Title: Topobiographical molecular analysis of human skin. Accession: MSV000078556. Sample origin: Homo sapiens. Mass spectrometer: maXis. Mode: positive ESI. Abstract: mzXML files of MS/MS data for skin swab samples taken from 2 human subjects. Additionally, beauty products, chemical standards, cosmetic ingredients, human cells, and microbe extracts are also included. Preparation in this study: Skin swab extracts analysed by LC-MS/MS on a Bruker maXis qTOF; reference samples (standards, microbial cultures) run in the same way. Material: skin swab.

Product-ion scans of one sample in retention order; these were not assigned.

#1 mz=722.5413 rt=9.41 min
mz;RA %
722.534;100.0
173.154;28.9
720.530;16.9
721.041;16.6
115.110;10.6
117.054;10.3
117.090;10.3
691.002;8.6
453.360;8.3
473.795;8.3
496.327;8.3
611.956;8.3
669.458;8.0
718.506;8.0
233.178;7.6
234.168;7.6
336.861;7.6
365.130;7.6

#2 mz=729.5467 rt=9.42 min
mz;RA %
729.540;100.0
698.484;39.6
699.497;19.1
698.986;17.1
173.151;14.9
115.110;14.4
721.027;11.9
231.194;9.2
726.010;8.7
690.457;7.4
189.109;7.2
727.005;6.9
689.435;6.4
722.651;6.4
727.500;6.4
131.072;6.2
676.487;6.2
301.217;5.9

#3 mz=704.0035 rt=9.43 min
mz;RA %
703.997;100.0
699.992;26.9
700.492;23.1
173.153;12.4
365.135;10.1
700.998;8.7
669.462;8.3
115.112;8.2
117.088;7.3
695.979;7.2
699.487;6.2
699.037;5.8
701.539;4.6
670.470;4.5
669.973;4.4
338.224;4.2
695.487;4.0
503.289;3.8

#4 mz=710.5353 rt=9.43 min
mz;RA %
707.546;100.0
708.048;98.3
708.550;35.8
710.527;30.2
707.475;10.3
706.973;6.8
706.474;4.7
173.151;4.2
699.531;3.7
115.111;3.6
707.976;3.3
231.195;2.9
117.087;2.4
699.036;2.3

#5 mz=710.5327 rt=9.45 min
mz;RA %
707.547;100.0
708.049;91.6
708.549;33.1
710.526;26.3
707.476;8.4
706.972;6.9
115.110;4.3
173.152;4.2
706.476;4.2
231.193;3.0
707.984;3.0
699.537;2.8
685.522;2.6
117.090;2.1
699.038;2.1

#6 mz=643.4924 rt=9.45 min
mz;RA %
640.944;100.0
640.446;67.3
641.451;43.2
173.154;31.5
233.172;30.2
415.336;27.8
609.441;27.8
289.233;21.6
115.109;20.4
231.193;19.1
347.274;19.1
641.943;19.1
639.460;17.9
597.956;17.3
308.249;16.1
568.936;15.4
99.076;14.8
269.717;14.2

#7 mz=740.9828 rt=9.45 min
mz;RA %
698.486;100.0
740.976;59.8
698.991;47.0
699.485;39.1
739.049;17.3
738.542;16.4
173.153;16.1
669.965;15.2
233.178;12.7
700.007;11.4
700.484;9.8
117.089;8.6
669.464;8.2
292.228;7.7
706.975;7.7
603.409;7.5
715.458;7.3
575.802;6.6

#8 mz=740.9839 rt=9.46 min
mz;RA %
698.983;100.0
698.484;89.5
740.977;68.8
699.486;39.0
738.540;29.2
699.998;21.5
739.036;15.5
669.452;11.2
173.153;8.5
208.111;7.2
698.654;7.2
117.088;6.5
738.046;6.5
687.479;6.3
101.095;6.1
698.822;6.1
717.002;6.1
115.112;5.8

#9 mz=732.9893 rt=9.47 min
mz;RA %
698.487;100.0
698.989;76.2
699.489;49.2
730.040;28.5
729.534;17.1
699.984;13.0
732.982;12.1
712.984;11.4
730.537;9.7
731.007;9.1
713.488;8.0
729.472;8.0
685.534;7.8
731.041;7.3
146.112;5.8
214.149;5.8
447.314;5.8
687.983;5.6

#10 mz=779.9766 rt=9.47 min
mz;RA %
698.486;100.0
698.988;78.8
699.489;39.1
696.508;17.3
696.010;14.4
699.993;10.9
697.010;8.3
700.492;6.5
777.426;4.1
173.152;2.7
698.823;2.6
709.977;2.3

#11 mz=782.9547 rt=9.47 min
mz;RA %
698.486;100.0
698.987;71.0
699.488;41.7
699.988;15.4
700.494;5.9
740.980;4.0
758.444;3.0
706.474;2.6
779.408;2.4
698.682;2.4
706.968;2.2
744.535;2.0

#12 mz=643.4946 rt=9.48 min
mz;RA %
643.486;100.0
640.440;20.2
173.150;14.0
269.708;9.7
117.091;9.2
366.283;8.7
115.110;7.4
298.745;6.4
640.478;6.4
299.235;5.5
538.424;5.5
640.110;5.5
641.457;5.5
272.194;5.3
359.751;5.3
377.430;5.3
641.831;5.3
231.195;5.1

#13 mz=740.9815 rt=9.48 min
mz;RA %
698.484;100.0
698.984;93.7
740.975;74.6
699.490;64.4
699.990;15.2
738.552;11.3
739.050;10.2
669.469;9.1
685.040;8.0
669.954;7.8
717.459;7.8
716.458;6.5
707.470;6.3
714.454;6.3
700.996;6.1
733.450;6.1
337.109;5.9
698.844;5.9

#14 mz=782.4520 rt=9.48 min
mz;RA %
698.486;100.0
698.987;85.3
699.487;26.7
699.987;9.4
782.442;3.1
699.678;2.7
696.513;2.5
780.424;2.5
706.470;2.4
697.512;2.1
700.493;2.1
740.989;2.1
698.893;2.1
779.427;2.1

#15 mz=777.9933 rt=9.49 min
mz;RA %
698.487;100.0
698.988;70.0
699.487;25.9
696.011;18.2
696.510;14.8
699.991;10.4
775.557;7.7
700.486;5.2
173.154;4.6
694.043;4.5
693.526;4.0
697.011;3.5
775.479;3.1
775.059;2.8
698.004;2.7
706.457;2.6
371.245;2.3
117.091;2.2

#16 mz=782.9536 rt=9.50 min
mz;RA %
698.485;100.0
698.985;66.5
699.487;25.7
699.991;13.8
700.485;3.8
707.466;2.1

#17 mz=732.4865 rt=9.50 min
mz;RA %
698.485;100.0
698.987;96.9
699.489;44.3
732.481;24.6
700.500;12.8
699.985;12.2
712.970;11.6
729.537;9.7
730.548;9.4
685.016;8.0
713.460;7.4
685.510;7.1
729.050;5.7
698.804;5.5
730.016;5.3
711.952;5.2
728.963;4.6
119.024;4.4

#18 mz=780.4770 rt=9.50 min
mz;RA %
698.485;100.0
698.985;71.3
699.487;27.6
696.508;14.6
696.005;12.9
699.989;8.5
697.011;7.5
777.423;6.5
700.482;4.2
777.929;3.7
709.472;2.9
778.941;2.8
700.980;2.7
697.505;2.4

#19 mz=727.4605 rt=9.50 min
mz;RA %
698.486;100.0
698.986;58.6
727.464;28.9
725.520;17.6
699.487;14.2
725.040;13.0
724.037;11.0
698.658;9.1
688.975;7.6
337.112;7.1
642.944;7.1
298.741;6.8
291.219;6.5
602.900;6.5
687.499;6.5
724.542;6.5
685.003;6.2
690.473;5.9

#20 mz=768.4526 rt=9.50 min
mz;RA %
698.485;100.0
698.990;66.9
768.449;37.6
699.487;28.6
699.990;20.0
700.484;10.4
215.166;8.0
696.503;7.4
764.582;7.2
173.153;7.0
445.273;6.1
766.479;6.1
700.041;5.5
157.121;4.9
487.327;4.9
693.530;4.9
765.286;4.9
424.355;4.7

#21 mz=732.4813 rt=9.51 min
mz;RA %
698.485;100.0
698.984;58.8
699.486;41.3
732.478;26.8
699.991;10.5
685.015;9.4
713.477;8.1
712.962;6.4
730.039;5.7
233.171;4.9
729.538;4.9
706.976;4.5
728.457;4.4
713.984;4.0
700.497;3.9
729.450;3.9
715.962;3.5
632.433;3.3

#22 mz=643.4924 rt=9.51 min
mz;RA %
643.484;100.0
356.782;16.6
640.936;15.3
291.215;14.1
173.156;12.5
640.443;12.1
231.193;11.5
233.175;11.5
385.804;8.6
232.185;7.7
606.486;7.7
242.194;7.3
415.332;7.3
290.246;7.0
452.353;7.0
597.967;7.0
115.105;6.7
175.130;6.7

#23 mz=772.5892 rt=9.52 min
mz;RA %
698.483;100.0
698.989;72.8
699.486;42.1
696.010;39.6
693.529;37.1
772.578;29.5
770.053;26.1
694.032;25.0
769.455;24.7
769.953;24.2
696.511;19.9
770.447;19.9
706.971;15.2
768.943;14.9
706.472;13.5
741.464;12.4
769.012;11.5
694.534;11.0

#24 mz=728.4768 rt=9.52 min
mz;RA %
698.484;100.0
698.987;51.8
699.483;19.6
725.523;10.2
173.160;6.3
685.025;6.1
699.984;6.1
725.005;6.1
728.473;6.0
726.002;4.9
687.487;4.6
476.313;4.4
118.093;4.3
270.707;4.1
337.127;4.1
668.439;4.1
698.889;4.1
682.406;3.9

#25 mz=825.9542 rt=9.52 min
mz;RA %
698.484;100.0
698.993;89.1
741.478;66.7
740.974;40.4
699.486;36.1
825.958;20.0
741.963;17.9
700.001;16.8
759.454;13.0
706.483;12.6
709.974;11.9
697.468;11.2
742.481;10.5
699.759;9.1
727.480;9.1
401.682;8.4
715.427;8.1
669.468;7.7

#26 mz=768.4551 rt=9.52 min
mz;RA %
698.488;100.0
698.985;75.0
699.488;47.3
699.987;18.6
694.030;13.4
117.088;12.9
696.504;10.8
696.007;9.4
694.528;8.2
279.090;6.1
505.426;5.9
764.571;5.9
437.991;5.6
552.919;5.6
407.301;5.4
766.467;5.4
173.153;5.2
261.706;5.2

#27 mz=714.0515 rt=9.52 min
mz;RA %
710.524;100.0
711.025;80.5
710.023;66.6
711.530;41.5
185.134;26.5
173.151;23.6
231.195;18.8
301.213;12.3
712.029;10.8
115.107;10.3
214.154;8.7
291.209;8.3
688.497;7.9
330.238;7.2
272.196;7.0
175.131;6.9
232.196;6.9
313.197;6.9

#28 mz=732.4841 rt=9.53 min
mz;RA %
698.484;100.0
698.987;72.8
699.488;36.6
732.481;32.8
699.993;11.9
685.521;7.9
687.483;7.0
713.474;6.4
713.976;6.4
729.535;5.9
706.974;5.8
700.482;5.2
730.558;5.0
729.054;4.8
730.048;4.6
173.151;4.0
687.987;3.9
714.472;3.9

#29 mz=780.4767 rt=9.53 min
mz;RA %
698.486;100.0
698.987;66.7
699.491;31.6
699.987;14.2
696.007;10.7
696.506;8.0
697.006;6.9
700.484;6.1
777.936;3.8
778.930;2.8
698.011;2.2
778.026;2.2
777.432;2.0
778.537;2.0

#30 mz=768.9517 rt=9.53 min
mz;RA %
698.482;100.0
698.987;93.4
699.482;29.5
768.948;25.9
699.999;17.2
696.508;10.0
696.009;7.3
700.495;7.3
692.095;6.8
406.811;6.2
438.815;5.8
766.959;5.8
143.081;5.6
685.002;5.6
766.471;5.6
322.226;5.4
761.552;5.4
173.150;5.0

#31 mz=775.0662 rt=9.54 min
mz;RA %
698.486;100.0
698.989;36.1
696.508;31.2
696.008;29.5
772.574;25.3
697.007;18.9
699.488;18.1
773.078;16.5
775.059;15.4
694.033;11.9
697.515;8.4
693.526;7.0
700.493;5.5
173.150;5.4
231.192;5.4
699.991;5.4
115.111;4.8
157.122;4.7

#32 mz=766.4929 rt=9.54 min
mz;RA %
698.487;100.0
698.990;80.1
699.491;33.0
699.986;9.6
764.078;7.2
763.532;7.0
115.080;6.1
755.545;6.1
525.370;5.7
325.084;5.5
714.944;5.5
764.259;5.5
764.571;5.5
117.106;5.3
153.054;5.3
203.091;5.3
320.252;5.3
486.279;5.3

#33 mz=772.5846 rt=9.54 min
mz;RA %
772.574;100.0
698.988;89.2
698.485;77.8
699.493;55.9
694.036;37.9
693.534;35.7
768.948;30.3
696.512;30.1
769.445;27.3
696.006;25.1
699.986;20.2
770.040;20.2
770.954;17.0
769.948;16.3
694.535;16.0
768.440;13.5
215.168;12.1
770.553;10.1

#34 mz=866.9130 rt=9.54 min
mz;RA %
698.987;100.0
698.485;72.5
699.487;25.6
699.997;20.5
783.459;16.5
783.960;13.6
698.413;11.6
700.501;10.8
727.959;10.2
706.974;9.7
756.518;9.7
741.478;9.4
782.941;9.4
784.445;8.8
700.984;8.5
782.443;8.5
864.405;8.2
716.449;7.1

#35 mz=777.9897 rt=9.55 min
mz;RA %
698.486;100.0
698.987;85.4
696.005;34.0
699.488;24.0
696.510;20.3
775.054;15.6
775.560;14.4
697.008;13.1
694.030;11.3
693.529;8.9
776.056;7.9
699.990;7.8
775.468;5.5
700.483;3.9
706.989;3.9
697.507;3.5
687.995;3.1
695.028;3.0

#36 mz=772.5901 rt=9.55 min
mz;RA %
698.986;100.0
698.486;90.0
696.010;31.0
699.485;29.3
770.046;25.2
696.507;24.5
693.533;19.4
769.454;19.4
699.987;19.0
694.035;18.1
117.089;17.1
768.955;17.1
770.552;17.1
706.471;15.5
694.536;14.2
697.012;13.9
700.484;13.5
764.547;11.6

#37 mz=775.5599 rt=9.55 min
mz;RA %
698.485;100.0
698.986;60.3
773.077;37.6
696.006;33.1
775.554;26.0
699.485;25.3
772.579;24.4
696.508;21.4
693.527;17.5
773.584;15.1
697.013;13.5
157.119;9.1
694.028;8.2
115.110;7.6
173.151;6.7
695.031;5.7
185.129;5.4
694.532;5.1

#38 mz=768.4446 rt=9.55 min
mz;RA %
698.484;100.0
698.987;77.8
699.487;57.1
699.984;37.1
768.440;32.1
115.075;10.9
696.511;10.9
695.996;10.4
728.498;9.9
764.578;9.6
765.065;8.3
766.532;8.3
683.965;7.8
743.434;7.6
766.472;7.6
699.861;7.1
269.720;6.8
764.060;6.8

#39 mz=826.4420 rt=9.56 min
mz;RA %
698.487;100.0
698.988;54.6
740.973;24.1
741.478;22.1
699.488;20.8
741.975;15.1
699.995;13.6
826.448;8.5
697.989;7.2
824.920;6.2
697.475;6.0
582.927;5.8
691.075;5.2
761.442;5.2
732.686;4.9
685.276;4.7
821.857;4.7
263.075;4.5

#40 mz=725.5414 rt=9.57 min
mz;RA %
723.057;100.0
722.549;71.6
723.557;47.3
725.533;39.7
698.487;13.9
714.537;12.5
698.990;12.2
117.090;9.6
173.153;7.3
175.129;7.1
699.493;6.4
714.032;6.3
231.197;6.1
157.119;5.6
717.523;4.9
721.560;4.9
715.041;4.5
255.164;4.4

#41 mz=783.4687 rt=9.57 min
mz;RA %
698.488;100.0
698.989;98.4
699.490;40.8
699.992;19.2
700.503;8.0
783.466;7.3
700.983;4.3
706.473;3.4
706.970;3.4
740.986;3.4
780.582;3.1
716.462;2.9
697.012;2.7
661.448;2.5
704.475;2.5
697.969;2.4
661.188;2.4
331.171;2.3

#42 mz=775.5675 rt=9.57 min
mz;RA %
698.491;100.0
698.987;84.2
696.009;50.3
696.512;47.8
773.078;47.5
775.557;41.8
773.578;40.0
772.579;38.2
693.533;29.3
699.492;19.5
697.011;18.5
694.033;14.2
173.156;13.8
697.508;10.0
157.120;9.5
699.993;8.4
694.546;7.6
115.107;7.5

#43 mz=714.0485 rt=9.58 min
mz;RA %
710.526;100.0
711.032;97.1
710.026;65.1
711.533;44.9
714.039;20.9
685.522;15.6
712.033;15.1
173.152;13.7
685.011;12.3
712.541;6.8
115.111;6.2
711.110;5.9
214.156;5.5
559.405;5.5
687.495;5.4
291.216;5.3
686.049;5.3
117.090;5.0

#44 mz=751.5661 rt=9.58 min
mz;RA %
751.557;100.0
698.986;33.6
749.447;25.0
697.485;24.6
698.483;24.2
697.990;21.5
748.957;18.8
748.459;15.2
115.110;14.8
699.486;12.5
632.939;10.2
750.037;10.2
669.453;9.8
231.191;9.4
658.894;9.4
517.143;9.0
697.605;9.0
281.034;8.6

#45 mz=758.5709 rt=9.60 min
mz;RA %
173.153;100.0
115.112;80.3
117.088;73.7
719.998;73.7
756.512;71.1
728.013;63.2
697.488;47.4
699.483;47.4
698.502;46.1
727.504;46.1
752.528;44.8
698.987;42.1
720.510;40.8
755.530;40.8
754.525;39.5
337.093;38.2
587.464;38.2
380.256;36.8

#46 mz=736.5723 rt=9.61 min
mz;RA %
736.569;100.0
698.483;35.9
733.513;19.6
734.024;18.8
698.987;18.5
699.493;16.5
733.013;14.4
734.521;11.6
118.089;8.5
173.152;8.3
700.489;7.8
732.470;7.8
115.111;6.5
735.044;6.0
496.340;5.4
310.291;4.6
280.184;4.2
232.116;4.1

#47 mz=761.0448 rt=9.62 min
mz;RA %
758.565;100.0
759.064;84.3
761.043;84.3
728.007;43.3
366.137;23.4
727.510;17.6
173.152;16.9
117.087;14.6
750.042;14.6
115.109;14.2
758.064;13.8
758.432;13.4
290.243;13.0
750.541;12.6
698.485;11.5
758.688;11.5
612.217;10.7
756.005;10.7

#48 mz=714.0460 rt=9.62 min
mz;RA %
714.039;100.0
710.522;36.1
173.152;33.1
115.111;28.4
231.195;27.9
711.028;25.6
298.739;20.6
269.717;19.3
233.175;19.1
117.090;17.9
356.781;13.4
327.761;11.7
357.283;11.2
711.529;11.0
710.030;10.1
385.800;9.6
175.131;9.5
299.238;8.6

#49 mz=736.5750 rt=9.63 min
mz;RA %
736.566;100.0
733.519;29.2
733.019;22.2
698.988;19.5
734.016;16.4
117.090;12.2
734.513;11.7
115.110;10.5
173.152;6.5
699.992;6.3
698.488;5.2
174.155;4.9
725.489;4.5
735.011;4.2
706.979;4.1
231.197;3.9
289.231;3.8
699.492;3.7

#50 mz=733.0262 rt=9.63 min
mz;RA %
733.017;100.0
729.013;28.1
698.985;22.0
729.515;20.6
698.488;20.1
173.152;14.5
730.519;12.2
699.494;11.0
115.110;8.6
728.551;7.9
728.048;7.6
233.175;7.2
231.193;7.0
117.090;6.2
730.016;5.5
724.501;4.7
457.880;3.9
700.508;3.7

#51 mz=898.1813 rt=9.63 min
mz;RA %
728.004;100.0
117.090;97.3
728.510;91.9
505.331;81.1
737.488;81.1
896.677;81.1
175.131;71.6
727.516;60.8
679.468;59.5
233.175;51.3
698.989;50.0
215.165;47.3
726.988;44.6
325.651;43.2
680.465;41.9
542.395;40.5
893.221;40.5
313.202;39.2

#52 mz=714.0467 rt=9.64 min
mz;RA %
714.040;100.0
173.153;44.2
231.194;23.1
327.761;19.2
115.111;14.7
356.781;14.0
298.739;13.8
117.089;13.1
269.718;12.8
233.173;12.4
289.237;11.9
175.132;9.2
711.027;9.0
299.242;7.9
710.527;7.7
328.261;7.2
414.825;7.1
385.802;6.2

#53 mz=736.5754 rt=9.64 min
mz;RA %
736.568;100.0
733.517;18.5
734.019;15.6
733.015;12.8
735.018;5.4
173.153;5.4
734.521;4.6
728.058;4.4
115.110;3.4
117.090;3.4
231.192;2.6
175.134;2.5
728.546;2.0
699.483;1.9
729.058;1.7
347.277;1.7
233.171;1.6
174.158;1.5

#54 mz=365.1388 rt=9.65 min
mz;RA %
365.134;100.0
243.100;4.1
129.983;4.0
260.232;4.0
171.109;3.4
214.964;3.4

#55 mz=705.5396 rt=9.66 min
mz;RA %
173.152;100.0
231.195;64.9
703.995;55.0
115.112;51.8
117.090;40.3
365.132;29.6
702.999;22.6
291.216;19.7
703.502;19.4
407.296;17.9
175.128;17.2
289.238;14.9
174.156;13.4
581.418;13.4
349.253;13.2
695.992;12.4
233.173;12.2
234.175;11.9

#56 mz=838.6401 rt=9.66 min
mz;RA %
838.632;100.0
728.004;27.3
727.511;26.5
173.153;24.2
117.089;17.7
728.512;16.9
770.042;11.7
756.506;11.2
836.624;11.2
726.500;9.6
115.112;9.1
729.007;8.3
770.491;8.1
116.077;7.0
231.195;6.8
307.116;6.8
727.728;6.5
836.923;6.5

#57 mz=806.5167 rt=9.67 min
mz;RA %
728.008;100.0
727.509;96.1
725.033;43.7
728.509;38.3
725.532;34.8
722.550;28.6
726.032;25.3
729.008;21.4
723.060;16.3
723.555;12.7
804.076;9.1
173.154;8.5
804.578;8.2
726.534;7.5
727.610;6.6
724.050;6.3
729.517;6.3
804.000;6.0

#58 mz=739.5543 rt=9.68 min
mz;RA %
736.569;100.0
737.070;94.7
737.573;45.3
739.548;38.0
736.498;16.9
735.996;13.2
736.998;8.3
173.153;6.6
115.112;5.1
735.494;4.9
117.091;4.6
231.193;3.3
714.044;2.7
175.133;2.6
737.492;2.4
714.542;2.4
728.558;2.3
738.013;2.3

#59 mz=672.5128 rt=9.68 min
mz;RA %
672.510;100.0
669.466;24.9
669.968;16.5
670.457;15.5
173.151;12.8
233.175;11.6
115.109;10.5
117.091;9.3
327.769;8.3
231.195;8.2
261.211;8.0
291.214;7.3
270.221;6.7
670.954;6.3
385.801;6.0
269.716;5.7
635.502;5.7
175.135;5.0

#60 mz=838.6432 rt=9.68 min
mz;RA %
838.639;100.0
727.508;43.5
728.010;39.2
728.510;19.8
756.985;16.0
173.151;13.7
115.110;9.7
729.007;9.2
231.192;8.6
175.135;8.4
770.491;8.1
770.004;7.9
828.438;7.9
319.748;7.6
730.042;6.4
828.919;6.4
203.168;6.1
272.202;5.9
